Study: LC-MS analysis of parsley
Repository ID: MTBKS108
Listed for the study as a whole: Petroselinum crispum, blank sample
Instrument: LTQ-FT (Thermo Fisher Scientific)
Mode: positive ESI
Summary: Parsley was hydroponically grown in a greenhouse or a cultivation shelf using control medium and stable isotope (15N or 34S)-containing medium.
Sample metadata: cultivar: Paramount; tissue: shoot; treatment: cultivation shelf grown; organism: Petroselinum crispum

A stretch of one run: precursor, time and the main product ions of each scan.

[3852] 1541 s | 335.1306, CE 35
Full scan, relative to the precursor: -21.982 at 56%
    172.979;1000
    317.086;163
    289.045;72
    172.031;32
    205.033;25
    326.060;25
    243.006;22
    174.120;21
    318.300;17
    275.106;17
    262.311;15
    259.877;12
    233.126;12
    185.150;12
    272.940;11
    290.972;11
    248.113;11
    277.226;11

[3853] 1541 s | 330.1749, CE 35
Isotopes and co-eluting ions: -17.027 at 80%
    312.998;1000
    312.234;530
    168.105;346
    151.098;280
    321.200;98
    241.161;90
    322.171;78
    323.928;75
    150.111;61
    268.329;57
    178.057;55
    242.130;49
    292.697;42
    286.355;39
    308.259;36
    265.905;35
    307.123;34
    311.326;33

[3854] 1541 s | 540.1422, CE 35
    411.126;1000
    336.100;315
    465.264;125
    308.134;93
    522.231;76
    233.083;46
    318.159;36
    393.168;35
    337.155;22
    447.298;21
    178.978;20
    402.179;14
    319.100;14
    377.291;11

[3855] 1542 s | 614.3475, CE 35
    595.948;1000
    538.852;361
    482.061;340
    516.550;311
    406.173;303
    409.171;291
    393.309;290
    466.876;270
    451.871;236
    378.297;234
    355.228;232
    437.510;220
    453.309;214
    468.320;203
    319.712;186
    534.548;175
    579.245;168
    554.427;155

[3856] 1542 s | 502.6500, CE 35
    484.143;1000
    457.981;745
    475.987;626
    455.943;491
    369.345;473
    436.350;448
    485.215;446
    487.213;279
    370.280;276
    403.090;269
    461.868;269
    287.294;251
    397.326;249
    467.131;242
    293.019;235
    374.222;232
    315.306;217
    413.067;213

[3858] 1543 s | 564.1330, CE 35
    453.135;1000
    227.064;22
    520.217;20
    546.162;19
    166.118;12

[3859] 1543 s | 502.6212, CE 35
    484.138;1000
    485.284;677
    456.222;476
    398.396;353
    354.415;303
    340.301;276
    457.318;269
    479.099;198
    369.382;191
    458.400;182
    256.112;175
    462.010;174
    326.334;159
    213.083;151
    486.506;143
    294.100;139
    356.377;137
    346.255;133

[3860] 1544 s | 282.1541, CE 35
    229.004;1000
    264.323;328
    246.806;267
    200.037;144
    85.023;134
    272.998;126
    246.110;91
    169.927;89
    145.045;67
    162.797;66
    221.957;59
    265.091;56
    211.009;52
    236.204;44
    266.146;42
    193.021;38
    252.319;37
    240.160;36

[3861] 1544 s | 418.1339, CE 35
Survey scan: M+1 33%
    374.194;1000
    400.173;625
    356.206;391
    332.199;324
    170.054;225
    152.081;122
    339.892;117
    338.181;66
    133.933;47
    321.941;41
    340.798;32
    339.025;27
    321.147;23
    382.196;22
    322.964;20
    165.987;18
    136.088;17
    314.134;16

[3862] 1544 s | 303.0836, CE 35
    285.080;1000
    257.021;484
    284.250;357
    121.981;292
    262.019;209
    287.090;147
    141.021;128
    288.017;108
    140.009;108
    184.985;98
    182.118;89
    225.049;87
    243.114;87
    275.249;86
    158.946;84
    187.025;80
    144.872;76
    229.002;74

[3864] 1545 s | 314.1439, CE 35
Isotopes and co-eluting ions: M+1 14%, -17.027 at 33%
    296.934;1000
    134.961;388
    296.043;207
    152.066;22
    286.215;15
    199.198;14
    180.118;14

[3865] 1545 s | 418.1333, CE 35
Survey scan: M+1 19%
    374.127;1000
    400.164;552
    356.180;408
    332.278;290
    170.005;214
    151.986;135
    338.144;89
    340.036;62
    133.980;50
    339.104;35
    321.921;29
    135.992;21
    166.059;21
    341.060;19
    382.241;17
    320.687;13
    314.262;11
    271.052;11

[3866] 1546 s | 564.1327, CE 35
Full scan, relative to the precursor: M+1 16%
    453.108;1000
    227.066;24
    545.496;19
    299.160;18
    166.165;18

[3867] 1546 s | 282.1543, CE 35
    229.141;1000
    264.156;468
    246.911;411
    246.242;325
    85.025;282
    236.098;251
    265.031;122
    254.172;104
    200.011;90
    273.131;86
    162.964;69
    211.021;62
    199.005;52
    174.026;50
    159.152;46
    204.136;41
    170.999;38
    145.094;37

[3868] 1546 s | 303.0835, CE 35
    285.172;1000
    257.140;493
    284.091;428
    286.876;284
    121.982;199
    140.038;194
    262.028;170
    256.258;136
    247.039;93
    245.109;90
    288.007;87
    213.107;83
    110.087;81
    203.142;79
    243.150;78
    239.119;72
    185.031;71
    261.302;70

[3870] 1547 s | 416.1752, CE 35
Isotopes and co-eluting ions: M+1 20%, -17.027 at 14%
    338.909;1000
    321.006;565
    338.254;100
    166.048;96
    320.128;85
    398.844;77
    162.949;42
    398.178;39
    397.458;33
    302.858;27
    222.985;23
    356.211;20
    380.157;12
    145.010;11

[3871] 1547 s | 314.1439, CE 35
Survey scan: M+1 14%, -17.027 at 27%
    296.872;1000
    134.849;373
    295.947;96
    152.014;14

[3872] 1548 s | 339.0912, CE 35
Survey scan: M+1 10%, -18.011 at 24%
    320.665;1000
    321.361;710
    162.858;330
    219.039;134
    258.063;112
    279.033;93
    304.157;84
    329.954;78
    144.892;77
    298.043;70
    311.014;70
    330.977;68
    158.931;65
    293.049;63
    303.164;61
    264.089;46
    302.313;46
    272.208;43

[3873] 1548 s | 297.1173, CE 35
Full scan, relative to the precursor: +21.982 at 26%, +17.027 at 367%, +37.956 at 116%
    279.177;1000
    278.300;619
    287.978;479
    251.054;460
    273.777;411
    255.137;393
    266.798;278
    134.987;266
    253.108;238
    237.186;230
    156.063;185
    277.106;157
    255.946;150
    239.131;147
    206.993;138
    197.253;125
    261.255;123
    179.115;108

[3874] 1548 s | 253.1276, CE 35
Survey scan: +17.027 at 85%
    162.960;1000
    207.080;628
    235.140;585
    144.969;548
    198.984;468
    225.150;213
    127.050;178
    217.122;157
    168.900;133
    236.218;120
    151.057;98
    212.063;89
    166.094;88
    244.268;86
    72.884;81
    197.153;80
    178.120;70
    120.014;59

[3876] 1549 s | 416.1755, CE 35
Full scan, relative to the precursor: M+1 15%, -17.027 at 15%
    339.011;1000
    321.016;474
    320.315;201
    338.326;133
    166.087;109
    162.972;57
    356.079;38
    222.832;33
    397.328;28
    303.095;25
    406.897;18
    120.089;17
    240.107;12
    372.018;11

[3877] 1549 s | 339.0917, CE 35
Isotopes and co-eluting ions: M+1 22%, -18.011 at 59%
    321.016;1000
    320.171;296
    162.936;240
    234.856;100
    303.158;71
    177.127;67
    249.045;66
    298.099;61
    258.150;61
    274.726;57
    293.280;56
    328.393;40
    286.248;40
    182.951;38
    279.091;30
    193.240;30
    176.183;28
    255.217;27

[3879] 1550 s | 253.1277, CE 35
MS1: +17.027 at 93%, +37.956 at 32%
    162.920;1000
    235.108;507
    207.135;449
    198.981;402
    144.941;367
    127.069;168
    217.207;109
    169.045;104
    236.128;89
    224.890;88
    85.050;84
    73.056;72
    210.895;70
    120.102;58
    178.135;49
    156.925;48
    151.066;46
    205.138;46

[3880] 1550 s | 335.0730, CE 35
    173.049;1000
    171.970;718
    317.217;662
    289.010;496
    316.225;209
    202.803;96
    325.821;88
    205.042;83
    233.024;80
    136.952;79
    248.870;77
    299.216;64
    215.104;60
    318.122;51
    226.935;51
    277.031;50
    149.127;46
    291.355;44

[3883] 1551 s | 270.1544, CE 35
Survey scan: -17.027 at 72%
    253.007;1000
    252.273;447
    225.250;103
    242.105;77
    226.116;75
    224.146;68
    152.991;54
    229.059;52
    166.064;50
    221.985;46
    154.979;43
    144.868;40
    182.112;37
    247.133;30
    138.017;29
    243.215;24
    211.898;22
    219.218;22

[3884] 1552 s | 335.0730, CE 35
    173.077;1000
    317.195;769
    172.080;765
    289.095;403
    275.122;138
    290.965;115
    245.214;111
    307.051;89
    235.123;81
    288.276;68
    318.874;65
    320.001;61
    233.071;59
    318.031;56
    273.212;56
    325.949;55
    263.112;53
    248.724;48

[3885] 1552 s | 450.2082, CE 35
    365.194;1000
    218.144;70
    432.312;18
    303.213;14
    347.350;11

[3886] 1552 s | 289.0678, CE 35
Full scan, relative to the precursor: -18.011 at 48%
    271.103;1000
    270.339;451
    243.010;252
    242.190;189
    245.062;163
    217.064;159
    258.955;151
    204.063;119
    272.166;97
    186.987;97
    248.043;96
    234.171;90
    261.157;90
    246.146;77
    253.093;72
    225.012;70
    184.895;69
    188.943;66

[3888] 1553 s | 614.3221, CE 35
    595.800;1000
    498.565;496
    452.329;468
    500.889;424
    540.874;393
    318.207;370
    468.326;354
    400.478;321
    548.028;309
    416.283;288
    488.122;269
    552.310;258
    433.868;241
    438.263;240
    426.896;225
    485.297;220
    366.263;214
    547.127;166

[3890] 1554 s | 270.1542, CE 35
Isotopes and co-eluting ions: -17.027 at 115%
    253.113;1000
    252.275;905
    242.209;185
    229.042;166
    226.082;159
    224.081;123
    152.975;120
    260.906;93
    210.149;91
    234.242;72
    213.059;67
    168.219;60
    155.002;59
    203.028;53
    166.112;53
    238.179;48
    255.128;43
    256.246;36
